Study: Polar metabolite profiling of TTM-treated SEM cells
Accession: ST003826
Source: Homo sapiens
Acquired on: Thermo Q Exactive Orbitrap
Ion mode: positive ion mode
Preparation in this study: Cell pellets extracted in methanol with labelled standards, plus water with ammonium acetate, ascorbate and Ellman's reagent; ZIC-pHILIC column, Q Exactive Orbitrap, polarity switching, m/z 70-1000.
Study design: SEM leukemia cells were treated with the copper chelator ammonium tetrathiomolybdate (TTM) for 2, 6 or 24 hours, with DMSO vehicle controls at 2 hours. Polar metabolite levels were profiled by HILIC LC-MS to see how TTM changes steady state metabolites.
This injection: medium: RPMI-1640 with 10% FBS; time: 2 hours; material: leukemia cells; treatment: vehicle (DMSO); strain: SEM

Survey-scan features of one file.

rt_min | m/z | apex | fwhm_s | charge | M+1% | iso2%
13.61 | 194.045 | 2.8e5 | 13 | - | - | -
13.61 | 373.161 | 1.5e5 | 31 | - | - | -
13.61 | 206.093 | 1.3e5 | 67 | - | - | -
13.61 | 714.646 | 1.2e5 | 20 | - | - | -
13.61 | 240.051 | 9.7e4 | 12 | - | - | -
13.63 | 555.149 | 1.4e5 | 14 | - | - | -
13.71 | 246.182 | 2.6e5 | 30 | - | - | -
13.77 | 317.110 | 9.5e4 | 13 | - | - | -
13.79 | 287.124 | 1.5e5 | 59 | - | - | -
13.81 | 130.087 | 6.8e5 | 27 | - | - | -
13.85 | 128.071 | 1.0e5 | 56 | - | - | -
13.85 | 136.101 | 8.3e4 | 20 | - | - | -
13.89 | 154.124 | 1.9e5 | 30 | - | - | -
13.89 | 317.062 | 1.4e5 | 24 | - | - | -
13.89 | 236.104 | 1.4e5 | 63 | - | - | -
13.89 | 230.114 | 1.1e5 | 57 | - | - | -
13.89 | 90.095 | 8.4e4 | 26 | - | - | -
13.91 | 176.092 | 3.0e5 | 32 | - | - | -
13.97 | 129.103 | 8.3e4 | 56 | - | - | -
14.05 | 203.103 | 1.0e5 | 79 | - | - | -
14.07 | 275.124 | 3.4e5 | 73 | 1 | 14 | -
14.07 | 266.114 | 1.1e5 | 37 | - | - | -
14.09 | 189.088 | 1.7e5 | 60 | - | - | -
14.22 | 186.197 | 4.3e5 | 581 | - | - | -
14.22 | 428.038 | 8.2e4 | 35 | - | - | -
14.32 | 246.117 | 2.3e5 | 26 | - | - | -
14.32 | 213.088 | 8.5e4 | 52 | - | - | -
14.34 | 381.079 | 9.4e4 | 19 | - | - | -
14.34 | 213.216 | 8.4e4 | 299 | - | - | -
14.36 | 175.126 | 2.8e5 | 11 | - | - | -
14.36 | 253.097 | 1.1e5 | 25 | - | - | -
14.38 | 326.013 | 9.6e4 | 18 | - | - | -
14.40 | 158.093 | 6.8e5 | 39 | - | - | -
14.40 | 197.102 | 5.0e5 | 26 | - | - | -
14.40 | 175.111 | 4.1e5 | 14 | - | - | -
14.40 | 305.135 | 2.5e5 | 28 | 1 | 15 | -
14.40 | 219.083 | 2.0e5 | 22 | - | - | -
14.40 | 175.132 | 1.0e5 | 20 | - | - | -
14.40 | 185.135 | 8.7e4 | 26 | - | - | -
14.42 | 304.031 | 2.2e5 | 15 | - | - | -
14.42 | 185.119 | 1.4e5 | 29 | - | - | -
14.44 | 122.085 | 9.1e4 | 28 | - | - | -
14.44 | 279.181 | 8.5e4 | 118 | - | - | -
14.46 | 176.117 | 8.5e5 | 28 | - | - | -
14.46 | 184.125 | 8.1e5 | 28 | - | - | -
14.46 | 130.098 | 5.1e5 | 29 | - | - | -
14.46 | 184.131 | 2.6e5 | 29 | - | - | -
14.46 | 243.098 | 2.4e5 | 53 | - | - | -
14.46 | 177.123 | 2.2e5 | 27 | - | - | -
14.46 | 138.106 | 1.7e5 | 28 | - | - | -
14.46 | 70.065 | 1.7e5 | 33 | - | - | -
14.46 | 127.098 | 1.3e5 | 29 | - | - | -
14.46 | 710.080 | 8.9e4 | 12 | - | - | -
14.48 | 167.104 | 1.2e5 | 28 | - | - | -
14.50 | 116.071 | 3.9e5 | 37 | - | - | -
14.52 | 207.110 | 1.4e5 | 29 | - | - | -
14.54 | 175.130 | 1.6e5 | 27 | - | - | -
14.68 | 175.113 | 2.3e5 | 17 | - | - | -
14.68 | 260.125 | 8.5e4 | 35 | - | - | -
14.77 | 120.056 | 8.6e4 | 116 | - | - | -
14.81 | 175.113 | 1.3e5 | 12 | - | - | -
14.83 | 272.145 | 8.9e4 | 212 | - | - | -
14.85 | 189.135 | 2.0e5 | 23 | - | - | -
14.85 | 183.077 | 1.5e5 | 47 | - | - | -
14.89 | 205.087 | 1.1e5 | 406 | - | - | -
15.31 | 115.076 | 8.4e4 | 117 | - | - | -
15.35 | 179.036 | 1.7e5 | 46 | - | - | -
15.35 | 214.228 | 1.3e5 | 364 | - | - | -
15.43 | 180.110 | 8.5e4 | 120 | - | - | -
15.51 | 205.083 | 1.2e5 | 49 | - | - | -
15.67 | 114.068 | 9.4e4 | 76 | - | - | -
15.94 | 156.102 | 8.3e4 | 377 | - | - | -
15.96 | 383.219 | 9.2e4 | 166 | - | - | -
15.98 | 96.045 | 1.2e5 | 96 | - | - | -
16.00 | 125.038 | 1.0e5 | 280 | - | - | -
16.02 | 222.113 | 8.6e4 | 247 | - | - | -
16.04 | 212.129 | 1.2e5 | 130 | - | - | -
16.04 | 99.056 | 9.3e4 | 230 | - | - | -
16.06 | 98.072 | 1.1e5 | 21 | - | - | -
16.06 | 391.962 | 1.1e5 | 191 | - | - | -
16.08 | 329.006 | 5.0e5 | 382 | - | - | -
16.08 | 327.009 | 4.8e5 | 403 | - | - | -
16.08 | 436.343 | 2.2e5 | 99 | 1 | 30 | -
16.08 | 244.191 | 1.8e5 | 113 | - | - | -
16.10 | 331.003 | 1.6e5 | 361 | - | - | -
16.10 | 143.082 | 1.4e5 | 50 | - | - | -
16.10 | 150.027 | 8.6e4 | 384 | - | - | -
16.12 | 190.051 | 1.3e5 | 373 | - | - | -
16.12 | 74.095 | 8.5e4 | 51 | - | - | -
16.22 | 172.134 | 9.4e5 | 280 | - | - | -
16.22 | 313.144 | 1.8e5 | 361 | - | - | -
16.22 | 254.176 | 1.1e5 | 94 | - | - | -
16.22 | 277.201 | 1.1e5 | 192 | - | - | -
16.22 | 163.076 | 1.1e5 | 349 | - | - | -
16.22 | 229.200 | 1.0e5 | 129 | - | - | -
16.22 | 400.245 | 1.0e5 | 75 | - | - | -
16.22 | 464.375 | 9.3e4 | 62 | - | - | -
16.22 | 153.091 | 8.9e4 | 371 | - | - | -
16.22 | 236.165 | 8.5e4 | 201 | - | - | -
16.24 | 284.198 | 4.7e5 | 60 | - | - | -
16.24 | 226.181 | 2.6e5 | 341 | 1 | 16 | -
16.24 | 428.277 | 2.6e5 | 62 | 1 | 26 | -
16.24 | 155.107 | 2.3e5 | 190 | - | - | -
16.24 | 173.118 | 1.2e5 | 85 | - | - | -
16.24 | 193.144 | 1.1e5 | 413 | - | - | -
16.24 | 273.254 | 1.1e5 | 55 | - | - | -
16.24 | 199.181 | 1.0e5 | 409 | - | - | -
16.24 | 240.143 | 1.0e5 | 166 | - | - | -
16.24 | 313.177 | 1.0e5 | 86 | - | - | -
16.24 | 217.192 | 9.9e4 | 61 | - | - | -
16.24 | 252.145 | 9.4e4 | 133 | - | - | -
16.24 | 328.224 | 9.3e4 | 58 | - | - | -
16.24 | 212.106 | 8.9e4 | 86 | - | - | -
16.26 | 152.048 | 8.8e5 | 725 | - | - | -
16.26 | 193.134 | 2.5e5 | 342 | - | - | -
16.26 | 241.155 | 1.6e5 | 174 | - | - | -
16.26 | 251.001 | 9.5e4 | 282 | - | - | -
16.30 | 168.139 | 3.7e5 | 173 | - | - | -
16.30 | 218.187 | 2.4e5 | 263 | - | - | -
16.30 | 109.102 | 1.9e5 | 183 | - | - | -
16.30 | 112.087 | 1.5e5 | 164 | - | - | -
16.30 | 198.113 | 1.2e5 | 148 | - | - | -
16.30 | 173.137 | 1.1e5 | 119 | - | - | -
16.32 | 239.140 | 6.8e5 | 307 | - | - | -
16.32 | 276.196 | 2.7e5 | 157 | - | - | -
16.32 | 170.118 | 1.9e5 | 335 | - | - | -
16.32 | 182.078 | 1.0e5 | 220 | - | - | -
16.32 | 154.087 | 8.7e4 | 142 | - | - | -
16.34 | 185.093 | 4.7e5 | 5 | - | - | -
16.34 | 147.077 | 3.0e5 | 5 | - | - | -
16.34 | 139.051 | 1.6e5 | 108 | - | - | -
16.34 | 201.088 | 1.5e5 | 6 | - | - | -
16.34 | 141.066 | 1.2e5 | 59 | - | - | -
16.34 | 159.077 | 1.1e5 | 15 | - | - | -
16.34 | 129.066 | 1.1e5 | 37 | - | - | -
16.34 | 168.069 | 9.1e4 | 61 | - | - | -
16.34 | 214.100 | 8.5e4 | 77 | - | - | -
16.38 | 448.365 | 1.3e5 | 60 | - | - | -
16.38 | 149.060 | 1.3e5 | 357 | - | - | -
16.38 | 198.150 | 1.3e5 | 432 | - | - | -
16.38 | 100.076 | 1.1e5 | 427 | - | - | -
16.38 | 252.160 | 8.5e4 | 119 | - | - | -
16.40 | 169.134 | 9.7e4 | 174 | - | - | -
16.42 | 167.107 | 8.6e4 | 223 | - | - | -
16.46 | 250.052 | 1.6e5 | 161 | - | - | -
16.54 | 166.065 | 9.6e4 | 292 | - | - | -
16.90 | 149.118 | 8.8e4 | 359 | - | - | -
16.92 | 304.249 | 8.5e4 | 154 | - | - | -
17.04 | 117.114 | 1.2e5 | 99 | - | - | -
17.18 | 177.088 | 9.1e4 | 55 | - | - | -
17.24 | 180.045 | 1.8e5 | 383 | - | - | -
17.26 | 163.133 | 1.0e5 | 362 | - | - | -
17.26 | 141.051 | 1.0e5 | 260 | - | - | -
17.28 | 147.077 | 2.7e5 | 42 | - | - | -
17.28 | 396.917 | 9.7e4 | 214 | - | - | -
17.32 | 440.945 | 2.1e5 | 51 | - | - | -
17.32 | 117.066 | 1.5e5 | 41 | - | - | -
17.34 | 143.040 | 2.0e5 | 212 | - | - | -
17.44 | 462.927 | 8.7e4 | 51 | - | - | -
17.44 | 311.946 | 8.3e4 | 149 | - | - | -
17.50 | 304.900 | 8.3e4 | 128 | - | - | -
17.62 | 261.122 | 1.0e5 | 137 | - | - | -
17.62 | 378.902 | 8.8e4 | 138 | - | - | -
17.92 | 322.911 | 9.4e4 | 167 | - | - | -
17.94 | 375.938 | 1.2e5 | 136 | - | - | -
17.94 | 278.904 | 1.2e5 | 133 | - | - | -
17.94 | 161.051 | 1.1e5 | 147 | - | - | -
17.94 | 122.007 | 8.7e4 | 152 | - | - | -
17.96 | 452.882 | 1.8e5 | 67 | - | - | -
17.96 | 199.170 | 1.2e5 | 237 | - | - | -
17.98 | 351.938 | 1.6e5 | 120 | - | - | -
17.98 | 341.219 | 1.0e5 | 127 | - | - | -
18.02 | 400.889 | 1.4e5 | 198 | - | - | -
18.08 | 218.937 | 9.8e4 | 68 | - | - | -
18.08 | 438.843 | 9.6e4 | 31 | - | - | -
18.10 | 374.904 | 2.3e5 | 47 | - | - | -
18.10 | 135.077 | 9.6e4 | 32 | - | - | -
18.10 | 140.959 | 9.2e4 | 73 | - | - | -
18.12 | 105.066 | 1.4e5 | 29 | - | - | -
18.12 | 300.886 | 1.1e5 | 22 | - | - | -
18.12 | 120.973 | 1.0e5 | 31 | - | - | -
18.12 | 98.072 | 1.0e5 | 7 | - | - | -
18.12 | 164.931 | 9.9e4 | 20 | - | - | -
18.16 | 186.945 | 2.2e5 | 18 | - | - | -
18.16 | 202.922 | 1.4e5 | 19 | - | - | -
18.16 | 296.927 | 8.8e4 | 17 | - | - | -
18.18 | 226.937 | 1.8e5 | 12 | - | - | -
18.18 | 202.934 | 1.1e5 | 12 | - | - | -
18.18 | 268.894 | 9.5e4 | 12 | - | - | -
18.20 | 290.885 | 2.2e5 | 10 | - | - | -
18.20 | 292.909 | 1.5e5 | 10 | - | - | -
18.20 | 308.887 | 9.6e4 | 11 | - | - | -
18.22 | 356.857 | 1.7e5 | 10 | - | - | -
18.22 | 396.849 | 1.2e5 | 12 | - | - | -
18.22 | 202.069 | 1.1e5 | 22 | - | - | -
18.22 | 398.874 | 1.1e5 | 16 | - | - | -
18.22 | 462.822 | 8.8e4 | 10 | - | - | -
18.22 | 374.858 | 8.7e4 | 14 | - | - | -
18.24 | 464.846 | 1.0e5 | 10 | - | - | -
18.26 | 145.170 | 1.9e5 | 398 | - | - | -
18.30 | 158.166 | 3.4e5 | 187 | - | - | -
18.32 | 179.036 | 2.7e5 | 22 | - | - | -
18.35 | 140.972 | 2.6e5 | 14 | - | - | -
18.35 | 75.056 | 1.7e5 | 47 | - | - | -
18.35 | 181.034 | 1.2e5 | 14 | - | - | -
18.35 | 908.750 | 1.2e5 | 5 | - | - | -
18.37 | 317.194 | 1.1e5 | 10 | - | - | -
18.39 | 135.102 | 2.1e5 | 466 | - | - | -
18.39 | 123.081 | 1.1e5 | 371 | - | - | -
18.39 | 286.929 | 1.0e5 | 9 | - | - | -
18.39 | 420.320 | 9.5e4 | 35 | - | - | -
18.41 | 273.168 | 5.6e5 | 49 | - | - | -
18.41 | 117.139 | 1.5e5 | 173 | - | - | -
18.43 | 194.115 | 2.6e5 | 21 | - | - | -
18.43 | 235.081 | 1.5e5 | 12 | - | - | -
18.43 | 136.022 | 1.5e5 | 452 | - | - | -
18.45 | 877.750 | 2.8e5 | 20 | - | - | -
18.47 | 212.033 | 6.3e5 | 24 | - | - | -
18.47 | 886.768 | 4.2e5 | 18 | - | - | -
18.47 | 250.949 | 3.3e5 | 23 | - | - | -
18.47 | 128.941 | 2.4e5 | 21 | - | - | -
18.49 | 425.869 | 8.6e5 | 16 | - | - | -
18.49 | 169.950 | 6.7e5 | 23 | - | - | -
18.49 | 801.816 | 2.7e5 | 21 | - | - | -
18.49 | 413.267 | 2.7e5 | 7 | - | - | -
18.49 | 297.922 | 2.5e5 | 22 | - | - | -
18.49 | 970.750 | 2.2e5 | 18 | - | - | -
18.49 | 814.279 | 1.6e5 | 6 | - | - | -
18.49 | 292.877 | 1.4e5 | 18 | - | - | -
18.51 | 128.946 | 8.2e5 | 8 | - | - | -
18.51 | 833.787 | 7.4e5 | 16 | - | - | -
18.51 | 128.963 | 6.0e5 | 16 | - | - | -
18.51 | 358.919 | 4.9e5 | 22 | - | - | -
18.51 | 601.849 | 4.7e5 | 21 | - | - | -
18.51 | 625.789 | 4.5e5 | 9 | - | - | -
18.51 | 948.769 | 4.0e5 | 18 | - | - | -
18.51 | 213.147 | 3.1e5 | 15 | - | - | -
18.51 | 959.759 | 2.5e5 | 25 | - | - | -
18.51 | 846.751 | 2.3e5 | 15 | - | - | -
18.51 | 697.324 | 2.2e5 | 7 | - | - | -
18.51 | 317.917 | 2.1e5 | 18 | - | - | -
18.51 | 677.314 | 1.9e5 | 21 | - | - | -
18.51 | 700.769 | 1.9e5 | 13 | - | - | -
18.51 | 719.305 | 1.6e5 | 15 | - | - | -
18.51 | 73.196 | 1.6e5 | 20 | - | - | -
18.51 | 405.201 | 1.4e5 | 35 | - | - | -
18.51 | 70.753 | 1.4e5 | 18 | - | - | -
18.51 | 90.977 | 1.3e5 | 8 | - | - | -
18.53 | 696.822 | 8.9e5 | 17 | - | - | -
18.53 | 718.805 | 8.8e5 | 17 | - | - | -
18.53 | 928.761 | 8.5e5 | 22 | - | - | -
18.53 | 581.839 | 7.6e5 | 18 | - | - | -
18.53 | 771.786 | 6.3e5 | 18 | - | - | -
18.53 | 605.794 | 6.3e5 | 8 | - | - | -
18.53 | 603.822 | 6.0e5 | 15 | - | - | -
18.53 | 687.803 | 5.9e5 | 17 | - | - | -
18.53 | 561.830 | 5.9e5 | 13 | - | - | -
18.53 | 866.762 | 5.8e5 | 21 | - | - | -
18.53 | 855.767 | 5.4e5 | 18 | - | - | -
18.53 | 813.778 | 5.4e5 | 15 | - | - | -
18.53 | 954.687 | 5.1e5 | 20 | - | - | -
18.53 | 674.839 | 4.2e5 | 20 | - | - | -
18.53 | 499.830 | 4.2e5 | 22 | - | - | -
18.53 | 539.848 | 4.1e5 | 10 | - | - | -
18.53 | 583.813 | 4.0e5 | 8 | - | - | -
18.53 | 910.723 | 3.7e5 | 17 | - | - | -
18.53 | 717.835 | 3.5e5 | 13 | 1 | 53 | -
18.53 | 356.914 | 3.3e5 | 22 | - | - | -
18.53 | 678.816 | 3.0e5 | 16 | - | - | -
18.53 | 248.932 | 2.9e5 | 21 | - | - | -
18.53 | 249.966 | 2.9e5 | 10 | - | - | -
18.53 | 842.804 | 2.9e5 | 22 | - | - | -
18.53 | 261.131 | 2.9e5 | 24 | - | - | -
18.53 | 157.084 | 2.9e5 | 22 | - | - | -
18.53 | 462.879 | 2.7e5 | 18 | - | - | -
18.53 | 572.807 | 2.7e5 | 20 | - | - | -
18.53 | 835.760 | 2.7e5 | 20 | - | - | -
18.53 | 528.856 | 2.6e5 | 8 | - | - | -
18.53 | 477.848 | 2.6e5 | 14 | - | - | -
18.53 | 259.152 | 2.5e5 | 47 | - | - | -
18.53 | 466.857 | 2.2e5 | 16 | - | - | -
18.53 | 876.279 | 1.7e5 | 8 | - | - | -
18.53 | 907.279 | 1.6e5 | 22 | - | - | -
18.53 | 75.200 | 1.5e5 | 20 | - | - | -
18.53 | 77.643 | 1.3e5 | 17 | - | - | -
18.55 | 302.906 | 9.3e5 | 18 | - | - | -
18.55 | 541.821 | 9.0e5 | 17 | - | - | -
18.55 | 519.840 | 7.8e5 | 9 | - | - | -
18.55 | 802.786 | 6.3e5 | 21 | - | - | -
18.55 | 895.787 | 5.9e5 | 18 | - | - | -
18.55 | 685.831 | 5.7e5 | 15 | - | - | -
18.55 | 824.767 | 4.9e5 | 8 | - | - | -
18.55 | 709.786 | 4.8e5 | 13 | - | - | -
18.55 | 667.795 | 4.7e5 | 17 | - | - | -
18.55 | 106.972 | 4.6e5 | 15 | - | - | -
18.55 | 740.786 | 4.3e5 | 15 | - | - | -
18.55 | 426.870 | 4.2e5 | 18 | - | - | -
18.55 | 848.721 | 4.1e5 | 14 | - | - | -
18.55 | 315.937 | 3.6e5 | 16 | - | - | -
18.55 | 464.858 | 3.1e5 | 18 | - | - | -
18.55 | 888.743 | 2.9e5 | 20 | - | - | -
18.55 | 638.799 | 2.9e5 | 15 | - | - | -
18.55 | 656.834 | 2.7e5 | 20 | - | - | -
18.55 | 448.864 | 2.7e5 | 9 | - | - | -
18.55 | 169.980 | 2.5e5 | 21 | - | - | -
18.55 | 812.307 | 2.4e5 | 24 | - | - | -
18.55 | 856.270 | 2.4e5 | 13 | - | - | -
18.55 | 908.749 | 2.1e5 | 6 | - | - | -
18.55 | 142.967 | 2.0e5 | 26 | - | - | -
18.55 | 72.757 | 1.9e5 | 17 | - | - | -
18.55 | 72.758 | 1.8e5 | 16 | - | - | -
18.55 | 130.678 | 1.6e5 | 20 | - | - | -
18.55 | 75.201 | 1.6e5 | 18 | - | - | -
18.55 | 73.197 | 1.4e5 | 20 | - | - | -
18.55 | 77.642 | 1.3e5 | 20 | - | - | -
18.55 | 79.646 | 9.2e4 | 13 | - | - | -
18.57 | 707.813 | 9.2e5 | 15 | - | - | -
18.57 | 769.813 | 9.0e5 | 13 | - | - | -
18.57 | 990.762 | 6.5e5 | 8 | - | - | -
18.57 | 875.779 | 6.5e5 | 20 | - | - | -
18.57 | 408.870 | 6.2e5 | 17 | - | - | -
18.57 | 105.043 | 5.1e5 | 18 | - | - | -
18.57 | 932.707 | 4.9e5 | 15 | - | - | -
18.57 | 342.898 | 4.7e5 | 21 | - | - | -
18.57 | 751.776 | 3.8e5 | 20 | - | - | -
18.57 | 937.779 | 3.8e5 | 15 | - | - | -
18.57 | 823.297 | 3.6e5 | 13 | 2 | 99 | -
18.57 | 773.759 | 2.7e5 | 22 | - | - | -
18.57 | 594.834 | 2.6e5 | 15 | - | - | -
18.57 | 514.835 | 2.5e5 | 20 | - | - | -
18.57 | 862.813 | 2.4e5 | 20 | - | - | -
18.57 | 854.297 | 2.1e5 | 9 | - | - | -
18.57 | 299.183 | 2.0e5 | 35 | - | - | -
18.57 | 678.787 | 1.8e5 | 9 | - | - | -
18.57 | 750.305 | 1.5e5 | 14 | - | - | -
18.57 | 79.647 | 1.1e5 | 15 | - | - | -
18.58 | 665.822 | 9.0e5 | 15 | - | - | -
18.58 | 234.906 | 8.9e5 | 23 | - | - | -
18.58 | 778.831 | 7.2e5 | 17 | - | - | -
18.58 | 853.796 | 6.1e5 | 16 | - | - | -
18.58 | 104.009 | 5.0e5 | 25 | - | - | -
18.58 | 82.027 | 4.6e5 | 24 | - | - | -
18.58 | 762.767 | 4.5e5 | 11 | - | - | -
18.58 | 793.768 | 4.4e5 | 16 | - | - | -
18.58 | 758.821 | 3.5e5 | 15 | - | - | -
18.58 | 442.902 | 3.0e5 | 10 | - | - | -
18.58 | 104.993 | 2.5e5 | 13 | - | - | -
18.58 | 171.099 | 2.3e5 | 7 | - | - | -
18.58 | 730.296 | 1.6e5 | 22 | - | - | -
18.58 | 70.316 | 1.3e5 | 15 | - | - | -
18.58 | 70.315 | 9.6e4 | 22 | - | - | -
18.60 | 727.822 | 8.8e5 | 15 | - | - | -
18.60 | 968.779 | 8.7e5 | 18 | 1 | 19 | -
18.60 | 811.805 | 7.5e5 | 20 | - | - | -
18.60 | 864.787 | 6.6e5 | 18 | - | - | -
18.60 | 656.803 | 5.5e5 | 21 | - | - | -
18.60 | 643.840 | 5.3e5 | 18 | - | - | -
18.60 | 509.851 | 4.4e5 | 21 | - | - | -
18.60 | 870.704 | 4.2e5 | 14 | - | - | -
18.60 | 699.798 | 3.4e5 | 21 | - | - | -
18.60 | 939.752 | 3.1e5 | 17 | - | - | -
18.60 | 834.288 | 3.1e5 | 9 | - | - | -
18.60 | 331.003 | 2.1e5 | 11 | - | - | -
18.60 | 84.964 | 2.1e5 | 22 | - | - | -
18.60 | 946.796 | 2.0e5 | 23 | - | - | -
18.60 | 209.973 | 1.9e5 | 24 | - | - | -
18.60 | 448.864 | 1.9e5 | 7 | - | - | -
18.60 | 660.781 | 1.8e5 | 20 | - | - | -
18.60 | 919.742 | 1.7e5 | 25 | - | - | -
18.60 | 708.314 | 1.7e5 | 16 | - | - | -
18.60 | 127.264 | 1.5e5 | 15 | - | - | -
18.62 | 634.821 | 7.9e5 | 18 | - | - | -
18.62 | 316.922 | 5.2e5 | 24 | - | - | -
18.62 | 170.951 | 4.2e5 | 29 | - | - | -
18.62 | 425.289 | 3.9e5 | 16 | - | - | -
18.62 | 422.886 | 3.6e5 | 18 | - | - | -
18.62 | 236.934 | 3.5e5 | 22 | - | - | -
18.62 | 897.760 | 3.1e5 | 17 | - | - | -
18.62 | 128.939 | 2.8e5 | 17 | - | - | -
18.62 | 315.907 | 2.2e5 | 24 | - | - | -
18.64 | 791.796 | 8.4e5 | 16 | - | - | -
18.64 | 217.105 | 5.7e5 | 44 | - | - | -
18.64 | 593.834 | 4.8e5 | 21 | - | - | -
18.64 | 215.126 | 4.2e5 | 32 | - | - | -
18.64 | 320.905 | 4.0e5 | 18 | - | - | -
18.64 | 168.954 | 3.0e5 | 16 | - | - | -
18.64 | 435.856 | 2.8e5 | 16 | - | - | -
18.64 | 700.799 | 2.5e5 | 15 | - | - | -
18.64 | 532.835 | 2.2e5 | 22 | - | - | -
18.64 | 750.805 | 2.1e5 | 11 | - | - | -
18.64 | 976.670 | 1.7e5 | 13 | - | - | -
18.64 | 102.974 | 1.6e5 | 10 | - | - | -
18.64 | 827.744 | 1.5e5 | 11 | - | - | -
18.64 | 91.727 | 1.3e5 | 22 | - | - | -
18.66 | 780.804 | 9.3e5 | 17 | - | - | -
18.66 | 398.886 | 8.8e5 | 20 | - | - | -
18.66 | 234.908 | 7.6e5 | 23 | - | - | -
18.66 | 623.831 | 7.3e5 | 21 | - | - | -
18.66 | 612.839 | 5.7e5 | 22 | - | - | -
18.66 | 655.834 | 5.4e5 | 17 | - | - | -
